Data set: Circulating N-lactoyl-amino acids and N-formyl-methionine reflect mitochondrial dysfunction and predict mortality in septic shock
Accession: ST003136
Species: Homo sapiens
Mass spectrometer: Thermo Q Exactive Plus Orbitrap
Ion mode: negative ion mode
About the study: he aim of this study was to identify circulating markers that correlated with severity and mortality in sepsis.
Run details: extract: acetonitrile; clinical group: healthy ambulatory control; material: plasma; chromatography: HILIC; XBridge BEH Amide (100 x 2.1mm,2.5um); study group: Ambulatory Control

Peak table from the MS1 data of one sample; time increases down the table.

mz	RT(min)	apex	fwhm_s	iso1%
204.913	7.77	4.2e4	55	-
141.023	7.77	3.1e4	36	-
240.947	7.77	2.8e4	49	-
180.952	7.79	4.6e4	54	-
278.987	7.79	3.2e4	56	-
188.939	7.79	3.0e4	46	-
200.986	7.81	9.9e4	55	-
196.983	7.81	5.6e4	59	-
320.914	7.81	4.5e4	42	-
446.964	7.81	3.9e4	44	-
332.961	7.81	2.9e4	50	-
116.960	7.87	3.3e4	66	-
114.980	7.89	6.3e4	282	-
278.932	7.89	5.0e4	32	-
336.888	7.89	3.9e4	31	-
360.935	7.89	3.5e4	30	-
130.041	7.89	3.2e4	211	-
342.896	7.89	3.1e4	39	-
116.929	7.92	6.5e5	68	-
260.976	7.92	2.8e5	50	-
298.932	7.92	1.6e5	45	-
252.924	7.94	6.4e4	23	-
314.906	7.94	4.6e4	40	-
256.950	7.94	3.7e4	37	-
190.933	7.94	3.2e4	9	-
402.917	7.94	3.0e4	48	-
269.123	7.96	2.9e4	5	-
187.120	7.98	1.4e5	12	-
213.086	8.00	7.0e4	12	-
292.946	8.00	5.6e4	82	-
397.049	8.02	5.2e4	9	-
173.094	8.02	4.0e4	18	-
479.052	8.02	3.0e4	9	-
375.067	8.04	1.5e5	15	-
359.093	8.04	6.6e4	10	-
278.001	8.04	4.4e4	91	-
211.060	8.04	4.1e4	12	-
171.075	8.04	3.9e4	28	-
235.079	8.04	3.5e4	15	-
457.070	8.04	3.3e4	11	-
533.205	8.04	3.1e4	10	-
195.086	8.06	3.8e5	15	6
182.032	8.06	3.8e5	102	-
277.089	8.06	2.0e5	15	9
305.048	8.06	2.0e5	21	-
337.111	8.06	1.8e5	15	12
327.176	8.06	8.0e4	7	-
489.157	8.06	7.6e4	11	-
178.059	8.06	6.6e4	15	-
413.023	8.06	6.0e4	20	-
487.177	8.06	4.5e4	18	-
565.292	8.06	4.4e4	7	-
95.980	8.06	3.6e4	120	-
347.070	8.06	3.6e4	7	-
258.082	8.06	3.1e4	15	-
299.074	8.06	3.1e4	13	-
96.978	8.06	2.9e4	112	-
391.180	8.06	2.9e4	11	-
147.041	8.06	2.8e4	27	-
369.198	8.08	4.5e5	11	12
293.063	8.08	4.4e5	18	7
271.081	8.08	3.2e5	16	8
347.216	8.08	2.1e5	11	11
174.102	8.08	1.1e5	13	-
451.201	8.08	1.1e5	11	15
521.328	8.08	8.8e4	9	-
467.175	8.08	8.5e4	11	-
419.114	8.08	5.2e4	11	-
385.172	8.08	4.4e4	12	-
231.063	8.08	4.4e4	15	-
197.994	8.08	4.2e4	41	-
317.083	8.08	3.1e4	16	-
193.035	8.08	2.8e4	33	-
473.183	8.08	2.8e4	10	-
195.051	8.10	3.3e5	108	-
107.046	8.10	1.2e5	73	-
391.041	8.10	9.1e4	18	-
145.091	8.10	7.6e4	11	-
353.085	8.10	4.8e4	13	-
127.051	8.10	2.7e4	42	-
154.062	8.12	7.5e5	22	7
156.078	8.12	1.0e5	15	-
104.036	8.12	9.7e4	30	-
189.125	8.12	9.1e4	11	-
445.193	8.12	6.2e4	11	-
309.037	8.12	4.7e4	20	-
331.182	8.12	4.5e4	15	-
189.088	8.12	3.4e4	32	-
168.078	8.12	3.3e4	23	-
191.109	8.12	3.2e4	5	-
540.088	8.12	2.9e4	20	-
509.159	8.12	2.8e4	13	-
341.192	8.14	2.6e5	11	15
72.993	8.14	9.8e4	135	-
361.111	8.14	5.9e4	15	-
230.076	8.14	3.8e4	15	-
221.031	8.14	3.7e4	33	-
178.072	8.14	2.7e4	41	-
159.114	8.16	7.4e5	10	7
313.089	8.16	1.5e5	13	-
146.095	8.16	1.3e5	12	-
423.195	8.16	7.0e4	12	-
461.151	8.16	5.6e4	12	-
325.162	8.16	5.4e4	15	-
333.079	8.16	3.5e4	11	-
132.080	8.16	3.4e4	16	-
343.100	8.16	3.2e4	12	-
171.066	8.16	3.2e4	107	-
173.111	8.16	3.2e4	13	-
198.991	8.16	2.8e4	42	-
105.019	8.16	2.8e4	83	-
94.981	8.18	6.7e5	107	-
185.091	8.18	2.1e5	16	-
320.063	8.18	1.1e5	16	17
175.072	8.18	1.1e5	31	-
118.051	8.18	9.5e4	76	-
331.100	8.18	9.0e4	13	-
241.086	8.18	6.8e4	13	-
321.060	8.18	6.5e4	12	-
299.170	8.18	6.3e4	22	-
229.081	8.18	6.1e4	18	-
243.075	8.18	5.3e4	20	-
309.105	8.18	4.9e4	16	-
115.921	8.18	3.3e4	20	-
183.035	8.18	3.2e4	27	-
512.082	8.18	2.8e4	21	-
313.186	8.20	1.9e5	15	-
247.166	8.20	5.5e4	10	-
281.031	8.20	4.7e4	13	-
122.036	8.20	4.3e4	66	-
379.030	8.20	2.9e4	11	-
267.094	8.22	9.5e4	17	-
397.041	8.22	4.4e4	20	-
114.936	8.22	3.4e4	240	-
283.133	8.22	2.9e4	18	-
171.020	8.22	2.9e4	259	-
265.057	8.24	2.7e5	18	10
227.101	8.24	2.5e5	26	10
232.925	8.24	2.1e5	84	-
293.176	8.24	1.7e5	270	21
155.046	8.24	5.9e4	87	-
251.041	8.24	4.8e4	37	-
238.093	8.24	4.5e4	215	-
349.097	8.24	3.7e4	18	-
369.042	8.24	3.0e4	19	-
433.145	8.24	2.7e4	12	-
203.057	8.27	3.4e4	21	-
363.034	8.27	2.8e4	26	-
347.060	8.29	8.9e4	21	-
385.016	8.29	5.0e4	22	-
156.944	8.29	2.8e4	66	-
250.982	8.33	4.3e4	55	-
123.902	8.37	3.1e4	270	-
233.924	8.39	3.3e4	77	-
136.962	8.41	2.9e4	178	-
200.945	8.41	2.8e4	40	-
286.912	8.45	5.7e4	41	-
455.007	8.45	4.2e4	45	-
310.902	8.47	4.1e4	39	-
78.959	8.51	6.5e5	128	-
173.130	8.58	5.5e4	11	-
200.955	8.60	5.3e4	211	-
314.905	8.60	4.9e4	248	-
295.005	8.60	3.4e4	31	-
373.003	8.60	2.7e4	174	-
191.011	8.62	1.4e5	16	-
220.945	8.64	7.4e4	182	-
191.110	8.64	3.4e4	9	-
191.005	8.64	2.8e4	28	-
232.902	8.68	2.9e4	148	-
191.039	8.68	2.9e4	6	-
75.009	8.70	2.4e5	131	-
190.931	8.70	4.7e4	19	-
320.914	8.70	3.3e4	245	-
191.011	8.77	1.5e5	23	-
262.955	8.77	8.1e4	230	-
191.108	8.77	5.5e4	10	-
88.988	8.79	2.9e5	35	-
389.061	8.81	4.7e4	52	-
92.975	8.87	3.7e4	481	-
343.786	8.87	3.1e4	19	-
344.211	8.91	3.3e4	21	-
73.030	8.93	5.3e5	131	-
88.988	8.93	2.8e5	5	-
112.012	8.93	7.9e4	114	-
190.933	8.93	5.6e4	16	-
191.011	8.96	1.7e5	38	-
120.057	8.96	3.7e4	227	-
559.941	8.96	2.7e4	75	-
561.931	8.98	6.2e4	61	-
75.009	9.00	2.4e5	23	-
523.975	9.00	4.1e4	49	-
477.939	9.00	3.6e4	71	-
172.025	9.00	3.2e4	47	-
294.994	9.02	2.4e5	58	-
583.913	9.02	7.2e4	82	-
293.998	9.02	6.6e4	54	-
590.005	9.02	4.2e4	61	-
343.961	9.02	2.7e4	26	-
344.017	9.04	1.6e5	59	-
